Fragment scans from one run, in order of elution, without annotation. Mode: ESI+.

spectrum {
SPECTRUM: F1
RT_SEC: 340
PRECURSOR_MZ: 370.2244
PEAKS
127.113 0.082
141.124 0.071
268.262 1.000
269.242 0.077
269.269 0.083
304.191 0.071
325.241 0.075
345.211 0.084
350.698 0.076
368.149 0.085
}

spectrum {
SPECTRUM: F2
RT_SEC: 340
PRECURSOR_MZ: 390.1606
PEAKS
202.166 0.284
224.139 0.295
227.273 0.280
241.145 0.659
245.135 0.458
261.176 0.367
287.187 0.458
307.204 0.303
367.141 1.000
385.155 0.492
}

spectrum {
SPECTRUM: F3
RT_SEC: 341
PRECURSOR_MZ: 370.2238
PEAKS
97.100 0.157
109.100 0.155
126.107 0.171
189.121 0.164
248.945 0.181
254.235 0.257
268.262 1.000
269.264 0.179
351.297 0.162
368.243 0.193
}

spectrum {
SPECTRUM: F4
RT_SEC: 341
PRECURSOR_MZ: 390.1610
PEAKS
97.098 0.320
201.146 1.000
243.159 0.281
245.138 0.340
254.237 0.252
287.187 0.894
349.131 0.392
367.143 0.699
371.241 0.522
385.154 0.582
}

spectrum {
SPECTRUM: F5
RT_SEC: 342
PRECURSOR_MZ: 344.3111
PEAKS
142.068 0.212
151.104 0.170
153.132 0.195
163.074 0.312
185.017 0.192
226.210 0.242
240.229 1.000
241.236 0.181
272.148 0.192
307.251 0.187
}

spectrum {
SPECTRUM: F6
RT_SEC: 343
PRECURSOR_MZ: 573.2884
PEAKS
129.055 0.329
163.076 0.290
173.080 0.629
175.107 0.286
179.112 0.297
227.124 0.403
298.241 0.364
373.181 0.417
537.325 0.293
573.294 1.000
}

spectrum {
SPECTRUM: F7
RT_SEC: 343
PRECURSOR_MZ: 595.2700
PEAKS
107.072 0.330
111.117 0.223
221.191 0.205
231.134 0.225
244.278 0.237
275.262 0.217
276.272 0.257
355.212 0.370
517.367 0.225
595.270 1.000
}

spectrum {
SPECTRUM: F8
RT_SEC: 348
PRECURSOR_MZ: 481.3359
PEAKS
133.087 0.110
199.169 1.000
200.169 0.165
202.174 0.047
297.242 0.055
341.262 0.169
350.306 0.068
351.306 0.074
411.158 0.059
481.335 0.138
}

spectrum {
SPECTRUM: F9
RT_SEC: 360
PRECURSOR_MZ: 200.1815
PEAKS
85.096 0.311
123.080 0.239
141.133 0.275
142.123 0.239
156.130 0.297
164.154 0.315
182.153 0.212
184.173 0.297
187.115 0.297
200.182 1.000
}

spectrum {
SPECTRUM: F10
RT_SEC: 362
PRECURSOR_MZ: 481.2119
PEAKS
157.085 0.210
189.034 0.226
221.119 0.232
261.179 0.370
288.181 0.219
375.233 0.232
401.260 0.781
403.247 0.216
419.264 0.339
481.211 1.000
}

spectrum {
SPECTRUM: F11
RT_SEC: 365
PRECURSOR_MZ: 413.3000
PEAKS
136.921 0.424
136.943 0.158
172.942 0.168
185.090 1.000
186.100 0.221
203.098 0.378
369.162 0.455
370.164 0.233
392.172 0.249
413.298 0.308
}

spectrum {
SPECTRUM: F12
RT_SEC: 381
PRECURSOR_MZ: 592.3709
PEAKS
133.082 0.253
177.111 0.302
245.130 0.223
305.152 0.225
330.760 0.234
495.389 0.594
496.396 0.823
512.417 1.000
513.416 0.473
517.368 0.332
}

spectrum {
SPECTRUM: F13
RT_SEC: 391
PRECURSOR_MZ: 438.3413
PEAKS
103.050 0.134
135.090 0.113
227.201 1.000
227.247 0.099
228.204 0.308
271.225 0.144
315.256 0.112
377.278 0.129
413.197 0.216
421.303 0.191
}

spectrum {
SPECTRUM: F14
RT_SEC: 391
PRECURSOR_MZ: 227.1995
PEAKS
82.990 0.388
88.076 0.408
102.089 0.456
141.117 0.515
152.115 0.291
163.958 0.427
199.178 0.524
206.125 0.689
209.160 0.563
227.196 1.000
}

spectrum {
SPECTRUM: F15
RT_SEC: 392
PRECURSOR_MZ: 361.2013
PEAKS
107.089 0.168
163.073 0.260
174.067 0.171
251.086 0.178
281.246 1.000
283.272 0.265
292.143 0.153
328.209 0.158
338.191 0.188
343.288 0.153
}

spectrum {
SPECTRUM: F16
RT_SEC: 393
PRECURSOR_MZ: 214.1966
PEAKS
85.096 0.169
86.106 0.195
126.096 0.175
128.104 0.455
142.124 0.188
154.122 0.172
179.102 0.185
187.112 0.198
212.197 0.172
214.197 1.000
}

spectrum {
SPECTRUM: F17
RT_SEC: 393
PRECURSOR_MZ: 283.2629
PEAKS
81.069 0.849
95.110 0.986
115.081 0.849
125.115 0.959
164.149 0.986
183.104 0.959
195.078 0.945
221.221 1.000
247.236 0.877
273.192 0.918
}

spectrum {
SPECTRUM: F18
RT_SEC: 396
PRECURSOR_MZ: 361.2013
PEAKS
97.096 0.335
107.085 0.335
111.120 0.303
163.074 0.313
226.094 0.368
241.178 0.335
281.248 1.000
282.238 0.497
341.218 0.303
342.710 0.330
}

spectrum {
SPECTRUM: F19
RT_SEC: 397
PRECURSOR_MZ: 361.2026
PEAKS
127.095 0.332
131.070 0.358
133.104 0.332
215.056 0.300
218.119 0.374
226.214 0.421
281.244 1.000
282.242 0.400
342.201 0.326
351.178 0.305
}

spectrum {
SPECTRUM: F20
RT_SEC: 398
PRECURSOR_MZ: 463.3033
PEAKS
99.043 0.063
134.103 0.102
156.069 0.066
190.148 0.066
273.251 0.070
275.190 0.112
327.313 0.082
397.764 0.071
461.743 0.071
463.302 1.000
}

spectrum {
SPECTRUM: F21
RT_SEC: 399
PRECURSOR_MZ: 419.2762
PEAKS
85.100 0.074
135.115 0.070
163.076 0.093
210.103 0.071
239.151 0.071
281.241 0.073
315.215 0.070
377.158 0.123
416.364 0.071
419.275 1.000
}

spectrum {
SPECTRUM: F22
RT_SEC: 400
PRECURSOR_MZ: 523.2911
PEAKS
101.059 0.094
109.098 0.055
192.187 0.054
245.127 0.068
443.335 1.000
443.417 0.067
444.336 0.145
445.335 0.115
480.241 0.092
507.351 0.065
}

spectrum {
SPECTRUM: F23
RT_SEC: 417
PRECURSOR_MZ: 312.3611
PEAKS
76.040 0.092
121.101 0.054
153.093 0.058
213.183 0.045
293.221 0.044
294.243 0.046
295.694 0.057
302.201 0.053
308.373 0.047
312.363 1.000
}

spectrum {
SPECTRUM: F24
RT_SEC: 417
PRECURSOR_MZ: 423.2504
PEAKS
89.053 0.500
109.105 0.374
133.087 0.652
180.982 1.000
201.175 0.399
218.044 0.392
237.034 0.380
271.261 0.418
322.311 0.861
423.254 0.601
}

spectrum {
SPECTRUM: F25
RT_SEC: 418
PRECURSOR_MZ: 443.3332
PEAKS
136.922 0.053
197.054 0.058
227.144 0.054
235.241 0.051
284.692 0.062
299.254 0.054
397.185 0.131
415.200 0.092
427.337 0.066
443.334 1.000
}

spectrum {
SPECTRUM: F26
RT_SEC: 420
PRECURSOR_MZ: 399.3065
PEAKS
84.997 0.067
85.100 0.071
107.073 0.066
112.048 0.067
135.122 0.067
179.160 0.080
296.293 0.123
376.758 0.071
385.236 0.088
399.305 1.000
}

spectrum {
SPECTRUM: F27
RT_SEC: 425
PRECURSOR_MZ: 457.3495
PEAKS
111.113 0.047
197.183 0.059
208.177 0.050
296.211 0.066
296.690 0.054
326.307 0.150
336.312 0.054
338.338 0.070
455.326 0.090
457.350 1.000
}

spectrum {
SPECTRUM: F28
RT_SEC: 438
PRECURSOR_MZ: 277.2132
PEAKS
97.102 0.214
152.068 0.222
171.941 0.233
203.082 0.090
205.082 0.128
218.113 0.229
232.093 0.207
245.155 0.252
258.223 0.173
277.211 1.000
}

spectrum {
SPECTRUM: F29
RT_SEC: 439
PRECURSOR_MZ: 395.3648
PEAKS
102.069 0.711
124.084 0.800
149.027 0.789
163.142 0.955
187.150 0.822
194.169 0.744
200.130 1.000
222.136 0.756
243.270 0.844
296.676 0.711
}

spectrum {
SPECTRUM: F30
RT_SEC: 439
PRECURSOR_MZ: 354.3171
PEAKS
79.021 0.464
101.043 0.981
113.079 0.530
123.116 0.438
230.138 0.477
252.044 0.464
311.705 0.543
313.287 0.856
331.300 0.543
354.313 1.000
}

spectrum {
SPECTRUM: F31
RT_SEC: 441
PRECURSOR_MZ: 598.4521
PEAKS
133.088 0.514
159.095 0.479
184.069 0.479
211.122 0.500
214.113 0.471
227.128 0.593
283.257 0.507
595.329 0.714
595.382 0.550
598.444 1.000
}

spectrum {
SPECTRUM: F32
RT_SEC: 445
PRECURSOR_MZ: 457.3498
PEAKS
109.105 0.055
132.059 0.043
217.034 0.044
217.113 0.047
272.247 0.044
326.304 0.138
395.329 0.061
455.245 0.041
455.298 0.079
457.347 1.000
}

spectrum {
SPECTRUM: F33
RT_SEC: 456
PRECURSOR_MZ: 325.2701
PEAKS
135.113 0.314
210.114 0.195
244.875 0.201
253.157 0.239
267.157 0.184
273.258 0.212
279.258 0.188
302.080 0.195
310.301 0.218
325.270 1.000
}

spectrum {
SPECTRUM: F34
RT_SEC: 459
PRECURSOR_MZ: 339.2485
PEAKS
100.078 0.181
151.092 0.151
190.055 0.281
191.788 0.134
225.070 0.151
281.278 0.151
320.285 0.184
321.314 0.137
337.104 0.134
339.248 1.000
}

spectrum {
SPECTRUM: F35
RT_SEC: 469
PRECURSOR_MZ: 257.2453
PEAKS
89.054 0.375
103.079 0.375
117.092 0.435
130.997 0.375
159.153 0.435
193.195 0.381
197.088 0.464
216.092 0.369
242.244 0.447
257.249 1.000
}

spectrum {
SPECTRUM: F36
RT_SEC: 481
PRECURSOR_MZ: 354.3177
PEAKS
91.047 0.305
99.063 0.471
109.103 0.281
117.074 0.376
131.089 0.490
141.160 0.338
229.180 0.291
313.291 0.643
331.298 1.000
354.317 0.986
}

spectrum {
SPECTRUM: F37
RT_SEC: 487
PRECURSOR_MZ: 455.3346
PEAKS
137.131 0.080
160.976 0.087
180.147 0.089
197.138 0.080
200.015 0.081
217.122 0.082
416.280 0.082
422.390 0.083
453.342 0.207
455.335 1.000
}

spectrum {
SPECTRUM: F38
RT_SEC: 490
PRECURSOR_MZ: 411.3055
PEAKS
159.112 0.048
170.127 0.058
172.113 0.042
205.193 0.045
232.220 0.058
270.128 0.048
309.130 0.047
377.387 0.042
395.353 0.044
411.305 1.000
}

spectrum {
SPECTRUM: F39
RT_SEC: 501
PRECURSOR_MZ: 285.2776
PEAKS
89.061 0.162
95.081 0.088
97.101 0.179
111.075 0.082
149.129 0.084
167.145 0.082
177.162 0.086
258.898 0.097
261.899 0.080
285.275 1.000
}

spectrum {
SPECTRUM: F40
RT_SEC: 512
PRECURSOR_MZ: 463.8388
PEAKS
177.123 0.691
188.107 0.876
197.230 0.670
232.124 0.722
305.173 0.619
329.686 0.649
429.258 1.000
440.249 0.752
455.335 0.990
461.351 0.660
}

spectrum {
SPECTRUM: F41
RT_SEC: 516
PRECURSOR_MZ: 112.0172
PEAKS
79.002 0.453
89.015 0.370
97.008 0.751
98.008 0.680
100.014 1.000
101.016 0.398
106.017 0.464
109.017 0.414
110.019 0.359
110.037 0.365
}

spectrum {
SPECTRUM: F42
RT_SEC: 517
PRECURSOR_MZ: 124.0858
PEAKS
84.891 0.088
107.061 0.079
115.964 0.100
124.085 1.000
}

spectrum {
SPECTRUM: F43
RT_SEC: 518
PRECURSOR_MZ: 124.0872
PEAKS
108.147 0.028
124.086 1.000
}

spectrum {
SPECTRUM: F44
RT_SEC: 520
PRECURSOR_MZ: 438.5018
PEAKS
81.070 0.068
98.983 0.068
109.100 0.070
137.126 0.071
213.127 0.071
217.116 0.067
275.144 0.066
412.063 0.080
436.286 0.069
438.501 1.000
}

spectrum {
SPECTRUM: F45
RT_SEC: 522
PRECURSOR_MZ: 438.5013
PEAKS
105.014 0.111
123.120 0.076
158.101 0.108
171.132 0.080
188.013 0.086
342.114 0.097
351.212 0.081
385.767 0.099
407.284 0.099
438.501 1.000
}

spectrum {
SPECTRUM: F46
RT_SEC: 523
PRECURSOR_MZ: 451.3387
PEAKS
91.064 0.266
127.142 0.258
255.169 0.275
266.073 0.279
314.300 0.279
334.284 0.266
405.384 0.313
422.777 0.309
449.371 0.335
451.338 1.000
}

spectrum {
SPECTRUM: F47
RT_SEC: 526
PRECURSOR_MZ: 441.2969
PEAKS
254.249 0.111
287.342 0.118
290.962 0.136
350.702 0.111
422.341 0.109
423.334 0.115
438.494 0.291
439.278 0.196
439.516 0.171
441.301 1.000
}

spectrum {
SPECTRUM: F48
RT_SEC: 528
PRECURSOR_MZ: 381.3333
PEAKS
81.031 0.425
116.961 0.404
157.011 0.418
157.039 0.370
190.014 0.466
271.225 0.431
316.094 0.425
349.349 0.384
361.147 0.377
381.338 1.000
}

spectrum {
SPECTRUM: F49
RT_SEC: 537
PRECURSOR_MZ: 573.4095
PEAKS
266.154 0.114
298.273 0.111
298.308 0.114
317.172 1.000
318.185 0.344
319.192 0.112
441.298 0.118
553.342 0.114
571.353 0.117
573.411 0.502
}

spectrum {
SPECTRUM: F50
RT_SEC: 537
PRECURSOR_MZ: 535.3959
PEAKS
129.012 0.220
235.028 0.199
264.270 0.220
426.779 0.244
489.814 0.256
532.466 0.277
533.339 0.205
533.382 0.413
533.415 0.205
535.391 1.000
}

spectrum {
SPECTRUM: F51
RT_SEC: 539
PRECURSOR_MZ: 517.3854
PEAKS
100.114 0.117
139.004 0.121
233.113 1.000
234.117 0.302
235.130 0.165
242.919 0.229
261.135 0.127
514.831 0.129
515.364 0.177
517.382 0.979
}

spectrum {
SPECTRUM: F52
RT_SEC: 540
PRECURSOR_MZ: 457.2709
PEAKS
153.092 0.436
197.085 0.386
215.144 0.362
280.942 0.503
283.172 0.503
315.158 0.356
326.318 0.350
412.860 0.331
455.315 1.000
457.272 0.344
}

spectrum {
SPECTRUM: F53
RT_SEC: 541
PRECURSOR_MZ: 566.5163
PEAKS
215.167 0.490
280.266 1.000
281.263 0.624
298.276 0.739
314.262 0.644
523.151 0.465
549.517 0.484
552.491 0.701
563.435 0.892
564.431 0.630
}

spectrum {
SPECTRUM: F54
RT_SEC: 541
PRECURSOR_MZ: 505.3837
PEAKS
136.037 0.268
189.042 0.263
233.179 0.277
262.905 0.253
329.324 0.272
361.222 0.253
441.292 0.380
503.278 0.286
503.316 0.310
505.384 1.000
}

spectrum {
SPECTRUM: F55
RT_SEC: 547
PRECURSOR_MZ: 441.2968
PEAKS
110.102 0.184
115.077 0.132
170.021 0.153
191.046 0.156
195.220 0.134
225.216 0.158
298.291 0.132
379.918 0.139
439.423 0.146
441.295 1.000
}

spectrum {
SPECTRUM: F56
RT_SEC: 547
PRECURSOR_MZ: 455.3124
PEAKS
95.084 0.466
116.073 0.478
243.205 0.428
257.075 0.497
337.319 0.410
433.336 0.447
452.529 0.466
453.378 0.950
453.541 0.553
455.315 1.000
}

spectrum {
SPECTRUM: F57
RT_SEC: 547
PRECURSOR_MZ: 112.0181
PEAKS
97.008 0.379
98.005 0.552
100.015 0.614
101.880 0.131
106.013 1.000
108.930 0.159
109.020 0.359
112.016 0.386
}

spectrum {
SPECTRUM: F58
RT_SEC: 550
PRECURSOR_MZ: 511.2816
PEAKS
133.101 0.167
142.939 1.000
211.196 0.175
239.237 0.180
254.246 0.445
255.249 0.248
284.236 0.170
408.795 0.188
469.350 0.203
511.276 0.177
}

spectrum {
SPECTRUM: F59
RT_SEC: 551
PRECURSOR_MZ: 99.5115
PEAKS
88.001 0.292
89.000 0.396
96.109 0.306
97.012 1.000
}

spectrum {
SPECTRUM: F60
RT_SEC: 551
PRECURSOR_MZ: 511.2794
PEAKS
142.936 1.000
245.809 0.162
254.243 0.450
255.237 0.203
272.264 0.168
287.806 0.151
469.324 0.212
508.582 0.238
509.592 0.197
511.279 0.345
}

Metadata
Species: Homo sapiens
Instrument: maXis
Study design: Forensic study of skin chemistry from swabs of volunteers' hands (fingers and palm) and of their personal objects such as phones, keys and wallets. Samples come from many healthy volunteers, analysed by LC-MS/MS.
This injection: clinical group: healthy; material: skin swab, middle finger; extract: ethanol-water (1:1); method: C18 reverse phase, ESI positive, maXis Impact HD
Study: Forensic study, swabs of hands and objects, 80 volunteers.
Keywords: Forensic, Objects, Human habitat, Hands, Skin, Swab
MassIVE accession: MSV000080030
